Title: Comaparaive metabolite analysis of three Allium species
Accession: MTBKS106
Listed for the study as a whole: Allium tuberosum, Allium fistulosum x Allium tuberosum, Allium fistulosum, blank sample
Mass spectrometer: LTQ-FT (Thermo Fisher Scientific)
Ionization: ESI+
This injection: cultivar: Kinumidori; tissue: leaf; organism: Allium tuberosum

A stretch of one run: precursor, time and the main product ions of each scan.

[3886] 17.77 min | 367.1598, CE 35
weak (<10%) at m/z 277.8492, 313.2429, 322.9507, 324.2678, 338.9496, 351.0526, 352.9082.
medium (10-50%) at m/z 312.1645, 320.9995, 330.3109, 331.3322, 351.9372.
strong (>50%) at m/z 348.3238, 349.2125.

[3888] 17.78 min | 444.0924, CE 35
weak (<10%) at m/z 217.1715, 219.2219, 282.3065, 310.1252, 315.0050, 362.4483, 402.3566, 417.2789, 425.1122, 426.1226, 427.9751, 434.3486.
medium (10-50%) at m/z 380.0279.
strong (>50%) at m/z 348.0801.

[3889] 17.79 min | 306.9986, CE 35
weak (<10%) at m/z 130.0589, 244.0680, 246.8420, 261.1713, 263.0569, 265.2496, 278.7583, 279.8405, 282.9857, 283.8280, 289.1028, 298.0923, 298.7527.
strong (>50%) at m/z 265.9895.

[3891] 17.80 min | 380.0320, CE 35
weak (<10%) at m/z 310.0004.
medium (10-50%) at m/z 311.1673.
strong (>50%) at m/z 311.9942.

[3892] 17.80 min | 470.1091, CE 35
weak (<10%) at m/z 177.1362, 211.0654, 283.0573, 305.3417, 307.1566, 339.1974, 395.0110, 396.0471, 412.1126, 451.9706.
medium (10-50%) at m/z 306.1761.
strong (>50%) at m/z 251.0475, 340.9290, 380.0619.

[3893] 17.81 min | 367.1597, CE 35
weak (<10%) at m/z 230.9746, 305.1851, 306.7666, 320.9457, 322.8456, 323.9529, 358.3169.
medium (10-50%) at m/z 312.3656, 330.3421, 331.2215, 350.8823, 352.0515.
strong (>50%) at m/z 348.3545, 349.1507.

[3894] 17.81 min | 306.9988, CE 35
weak (<10%) at m/z 130.1743, 244.1331, 261.1750, 283.2043, 283.8279, 289.2464, 298.3527.
strong (>50%) at m/z 265.8519.

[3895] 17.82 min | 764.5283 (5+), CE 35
weak (<10%) at m/z 734.4951, 906.1380, 910.5266, 923.2227.
medium (10-50%) at m/z 735.2160, 738.2587, 743.1497, 744.3190, 744.9547, 753.8364, 922.5429.
strong (>50%) at m/z 747.8741, 748.4765, 751.8184.

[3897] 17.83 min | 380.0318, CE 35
weak (<10%) at m/z 362.3291.
strong (>50%) at m/z 311.9429.

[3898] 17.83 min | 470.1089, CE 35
weak (<10%) at m/z 177.1338, 188.1257, 211.0727, 283.1631, 338.9574, 362.1685, 395.0729, 396.0833, 412.0635, 451.9452.
medium (10-50%) at m/z 305.9282.
strong (>50%) at m/z 251.0610, 340.9760, 380.0605.

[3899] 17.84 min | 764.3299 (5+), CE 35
medium (10-50%) at m/z 734.7171, 738.2642, 741.3443, 742.0704, 742.9980, 744.8077, 751.3217, 913.8691, 917.9258, 922.4050, 923.3655.
strong (>50%) at m/z 747.9185, 748.5621, 751.9908.

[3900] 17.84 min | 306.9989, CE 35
weak (<10%) at m/z 130.1598, 244.0428, 251.1245, 261.1353, 262.9899, 279.0172, 280.1142, 283.3473, 286.2800, 288.2644, 289.1806, 298.0612, 298.7054.
strong (>50%) at m/z 265.8448.

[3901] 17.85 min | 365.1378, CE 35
weak (<10%) at m/z 233.2076, 319.1491, 321.2816, 328.3631, 329.3210, 348.6905, 350.9685, 355.7715, 356.7643.
medium (10-50%) at m/z 291.1202, 346.1969, 350.0453.
strong (>50%) at m/z 235.0983, 347.2530.

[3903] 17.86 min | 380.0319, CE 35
weak (<10%) at m/z 310.0165.
medium (10-50%) at m/z 311.2375.
strong (>50%) at m/z 311.9756.

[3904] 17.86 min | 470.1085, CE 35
weak (<10%) at m/z 177.1448, 211.1318, 283.1152, 305.1697, 307.0445, 339.0511, 395.0587, 396.0581, 412.0140, 452.2065.
medium (10-50%) at m/z 306.0760.
strong (>50%) at m/z 251.1116, 340.9344, 380.0292.

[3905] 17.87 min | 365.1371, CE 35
weak (<10%) at m/z 191.2436, 233.1113, 291.1191, 292.0105, 322.9196, 328.0302, 329.1895, 333.1273, 343.8106, 349.2563, 350.0782, 356.0795.
medium (10-50%) at m/z 347.2228.
strong (>50%) at m/z 235.0862.

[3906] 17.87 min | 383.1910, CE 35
weak (<10%) at m/z 128.9834, 147.0834, 254.1911, 255.0653, 337.1145, 364.1998.
medium (10-50%) at m/z 164.8061, 272.8747, 292.9702, 314.0068, 365.1410, 366.8269.
strong (>50%) at m/z 309.1081, 314.9678.

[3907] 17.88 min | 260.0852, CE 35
weak (<10%) at m/z 227.1777, 230.9208, 231.8823, 238.8656.
medium (10-50%) at m/z 185.7743, 203.8329, 218.1838, 219.1228, 224.2133, 243.1522.
strong (>50%) at m/z 213.8475, 216.1796, 242.1529, 251.1968.

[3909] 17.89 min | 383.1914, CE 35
weak (<10%) at m/z 129.1129, 146.9379, 237.0835, 254.1256, 254.9294, 293.0899, 337.0262, 364.3442, 365.1158.
medium (10-50%) at m/z 164.9081, 272.8281, 313.9479, 315.0292.
strong (>50%) at m/z 308.9934.

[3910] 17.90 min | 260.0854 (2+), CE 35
medium (10-50%) at m/z 200.2868, 215.6296, 219.2101, 223.9766, 224.8260, 232.0368, 236.8697, 243.0285, 387.0579.
strong (>50%) at m/z 214.1606, 216.3083, 218.5058, 242.0938, 250.7736.

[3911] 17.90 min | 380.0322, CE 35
weak (<10%) at m/z 362.0681.
strong (>50%) at m/z 311.8948.

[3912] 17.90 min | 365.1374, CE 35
weak (<10%) at m/z 191.1534, 233.0687, 291.0745, 306.9189, 309.1118, 319.1586, 327.3941, 329.2641, 349.0425, 349.8457, 350.9424, 355.9212.
medium (10-50%) at m/z 347.2541.
strong (>50%) at m/z 235.1805.

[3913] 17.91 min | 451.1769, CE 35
weak (<10%) at m/z 289.1810, 415.2947, 419.0793.
medium (10-50%) at m/z 305.0867, 345.2919, 369.1365, 407.1393, 432.7820, 433.5264, 434.8586, 437.0663, 441.9029.
strong (>50%) at m/z 322.1300, 405.0213.

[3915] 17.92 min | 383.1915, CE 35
weak (<10%) at m/z 129.1508, 147.0382, 236.8559, 254.2328, 255.1114, 293.0266, 336.9070, 365.0558.
medium (10-50%) at m/z 164.8959, 272.7937, 308.3463, 314.0672, 315.0315.
strong (>50%) at m/z 308.9986.

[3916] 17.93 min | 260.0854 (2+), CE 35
medium (10-50%) at m/z 200.0107, 203.8515, 207.6533, 215.0633, 218.0342, 219.0140, 239.3455, 245.0721, 373.0559, 387.2379.
strong (>50%) at m/z 215.9346, 242.0835, 250.6105, 251.2924.

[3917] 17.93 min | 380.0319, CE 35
weak (<10%) at m/z 310.0606.
medium (10-50%) at m/z 311.2015.
strong (>50%) at m/z 312.0142.

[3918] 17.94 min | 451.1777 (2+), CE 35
weak (<10%) at m/z 360.9688, 398.8329, 434.1602, 442.2565.
medium (10-50%) at m/z 289.1079, 305.0606, 335.4578, 391.2485, 405.1898, 420.9541, 432.9360, 523.3619, 754.2761.
strong (>50%) at m/z 322.1858.

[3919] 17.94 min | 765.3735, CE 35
weak (<10%) at m/z 437.1029, 729.8576, 749.0126, 753.7903, 754.4935.
medium (10-50%) at m/z 619.2430, 734.9227, 741.8581, 742.9699, 744.8705, 746.6061, 752.8581.
strong (>50%) at m/z 748.3347, 752.0583.

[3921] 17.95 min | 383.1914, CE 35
weak (<10%) at m/z 145.0478, 147.0243, 236.8710, 293.0956, 337.1194, 364.3378, 367.0284.
medium (10-50%) at m/z 128.9819, 164.9087, 273.0889, 314.0406, 365.0460.
strong (>50%) at m/z 308.9371, 315.0400.

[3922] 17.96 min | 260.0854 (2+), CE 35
medium (10-50%) at m/z 200.1315, 216.1793, 219.1541, 230.1885, 232.1677, 233.1893, 237.0722, 239.1911, 242.9891, 373.1961.
strong (>50%) at m/z 214.0199, 242.0515, 250.5999, 251.3949.

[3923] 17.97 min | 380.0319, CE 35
strong (>50%) at m/z 311.8849.

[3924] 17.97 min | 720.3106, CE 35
medium (10-50%) at m/z 407.9336, 559.5893, 601.5609, 602.4825, 603.3976, 669.1529, 702.1973, 703.2783, 710.1588.
strong (>50%) at m/z 217.1916, 611.5059, 612.5716, 633.1729, 689.1385.

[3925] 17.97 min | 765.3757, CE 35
weak (<10%) at m/z 383.1130, 731.7839, 733.5486.
medium (10-50%) at m/z 729.3647, 735.0103, 735.7071, 738.7589, 739.6821, 740.8069, 745.2451, 749.5217, 752.8646.
strong (>50%) at m/z 748.4131, 752.1440.

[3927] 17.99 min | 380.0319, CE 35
weak (<10%) at m/z 309.9917.
strong (>50%) at m/z 311.8725.

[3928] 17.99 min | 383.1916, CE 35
weak (<10%) at m/z 164.9983, 266.9194, 273.0367, 310.0597, 341.9123, 364.4117, 366.9304, 367.9258.
medium (10-50%) at m/z 293.0405, 313.9073, 337.0237, 365.0790.
strong (>50%) at m/z 308.9361, 314.9532.

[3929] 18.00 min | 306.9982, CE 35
weak (<10%) at m/z 130.1243, 222.9352, 235.1058, 244.0959, 261.1266, 279.0120, 280.0591, 282.9703, 283.7258, 288.3342, 289.1957, 290.2084, 297.2815.
strong (>50%) at m/z 265.8499.

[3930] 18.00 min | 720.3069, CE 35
medium (10-50%) at m/z 217.2520, 288.1947, 516.0921, 601.2830, 603.4068, 633.5551, 659.7817, 660.4298, 689.3727, 702.1296.
strong (>50%) at m/z 602.4829, 611.2375, 611.9404, 688.6627.

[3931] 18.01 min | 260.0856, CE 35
weak (<10%) at m/z 161.2117, 204.1223, 210.0221, 218.2604, 219.0851.
medium (10-50%) at m/z 214.1002, 215.9892, 217.0901, 232.1631, 242.2699, 243.0960, 245.0266, 251.8132.
strong (>50%) at m/z 250.8315.

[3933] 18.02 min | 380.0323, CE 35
weak (<10%) at m/z 309.9670.
strong (>50%) at m/z 311.8406.

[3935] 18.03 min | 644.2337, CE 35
weak (<10%) at m/z 219.1944, 309.0550, 469.0718, 626.2377.
medium (10-50%) at m/z 189.1941, 207.0825, 273.2669, 287.2169, 291.1465, 313.1671, 343.1910, 348.1553, 481.8839.
strong (>50%) at m/z 331.1495.

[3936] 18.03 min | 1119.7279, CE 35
medium (10-50%) at m/z 920.6714.
strong (>50%) at m/z 637.2529, 676.1027, 957.2994.

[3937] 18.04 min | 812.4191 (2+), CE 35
weak (<10%) at m/z 1223.6172.
medium (10-50%) at m/z 666.1334, 667.0373, 680.2522, 723.1806, 736.7224, 789.0519, 794.5496, 802.7070, 1165.5911, 1166.5923.
strong (>50%) at m/z 681.0262, 737.3475, 738.0990.

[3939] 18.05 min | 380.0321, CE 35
weak (<10%) at m/z 309.9572, 362.2478.
medium (10-50%) at m/z 311.1644.
strong (>50%) at m/z 311.9947.

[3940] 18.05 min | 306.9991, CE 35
weak (<10%) at m/z 130.1575, 174.8677, 242.7834, 246.9294, 251.0067, 260.1680, 261.1302, 263.0613, 269.7122, 278.9245, 279.9560, 289.1177, 291.1255.
strong (>50%) at m/z 265.9063.

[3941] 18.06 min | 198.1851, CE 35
weak (<10%) at m/z 57.9421, 91.1294, 138.1799, 152.0928.
medium (10-50%) at m/z 93.0940, 95.1125, 114.1012, 135.1500, 142.1453, 156.1296, 156.9654, 163.1399, 180.1985.
strong (>50%) at m/z 83.0944.

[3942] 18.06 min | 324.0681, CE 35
weak (<10%) at m/z 212.1239, 307.9249.
strong (>50%) at m/z 268.1436.

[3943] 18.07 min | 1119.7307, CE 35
medium (10-50%) at m/z 647.6917, 940.2682, 1059.7382.
strong (>50%) at m/z 956.8839, 1062.7180, 1096.2163.

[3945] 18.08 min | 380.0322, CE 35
weak (<10%) at m/z 309.9458.
strong (>50%) at m/z 311.8840.

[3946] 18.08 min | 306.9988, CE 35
weak (<10%) at m/z 130.0768, 242.7893, 246.9942, 261.0135, 263.0058, 275.7072, 279.0572, 280.0214, 283.9138, 288.1050, 289.0757, 298.0102, 298.7567.
strong (>50%) at m/z 265.9696.

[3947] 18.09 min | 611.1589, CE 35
weak (<10%) at m/z 236.1320, 366.1956, 369.1960, 436.2966, 579.3810.
medium (10-50%) at m/z 195.1095, 397.2187, 399.2735, 437.1457, 448.2379, 450.2601, 578.2731.
strong (>50%) at m/z 398.2397, 449.2169.

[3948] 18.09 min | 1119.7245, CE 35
medium (10-50%) at m/z 485.3341, 745.3966.
strong (>50%) at m/z 716.0785, 795.1301, 995.8241.

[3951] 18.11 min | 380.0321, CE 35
weak (<10%) at m/z 310.0030.
medium (10-50%) at m/z 311.1410.
strong (>50%) at m/z 311.9540.

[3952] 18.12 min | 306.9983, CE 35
weak (<10%) at m/z 221.0559, 223.0620, 244.1111, 260.0653, 261.1597, 263.0378, 275.7279, 278.9256, 280.1334, 290.8134.
medium (10-50%) at m/z 130.1510, 283.2585, 289.0811.
strong (>50%) at m/z 265.8352.

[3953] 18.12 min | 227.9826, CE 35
weak (<10%) at m/z 165.0328, 166.1051, 181.2089, 182.1113, 183.8496, 196.0792, 219.2518.
medium (10-50%) at m/z 156.1216, 200.1556, 207.8802, 209.2639, 210.1209.
strong (>50%) at m/z 155.0542, 186.9432.

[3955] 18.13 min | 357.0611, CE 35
weak (<10%) at m/z 269.1756, 342.9599.
medium (10-50%) at m/z 325.1025, 340.9450.
strong (>50%) at m/z 339.0547.

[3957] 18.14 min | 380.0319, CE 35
strong (>50%) at m/z 311.8910.

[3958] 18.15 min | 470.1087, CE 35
weak (<10%) at m/z 188.0812, 211.0790, 283.1508, 304.9194, 339.1695, 394.9939, 395.9740, 412.1149, 452.0181.
medium (10-50%) at m/z 176.9415, 306.0759.
strong (>50%) at m/z 251.0796, 340.9314, 380.1029.

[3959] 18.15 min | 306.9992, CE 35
weak (<10%) at m/z 130.0089, 261.1105, 263.0376, 283.2099, 283.8984, 289.0278.
strong (>50%) at m/z 265.8848.

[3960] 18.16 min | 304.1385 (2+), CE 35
weak (<10%) at m/z 109.0598, 114.2353, 144.8918, 218.1190, 246.1407, 259.9938, 280.7145.
medium (10-50%) at m/z 184.1514, 208.1341, 250.1762, 262.8070, 267.9634, 286.0938.
strong (>50%) at m/z 142.0770.

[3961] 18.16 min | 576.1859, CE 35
weak (<10%) at m/z 181.1524, 283.1613, 303.1855, 306.0065, 308.1207, 325.9603, 343.7533, 379.2157, 397.0937, 446.8863, 483.0631.
medium (10-50%) at m/z 269.0112.
strong (>50%) at m/z 429.0882, 558.0547.
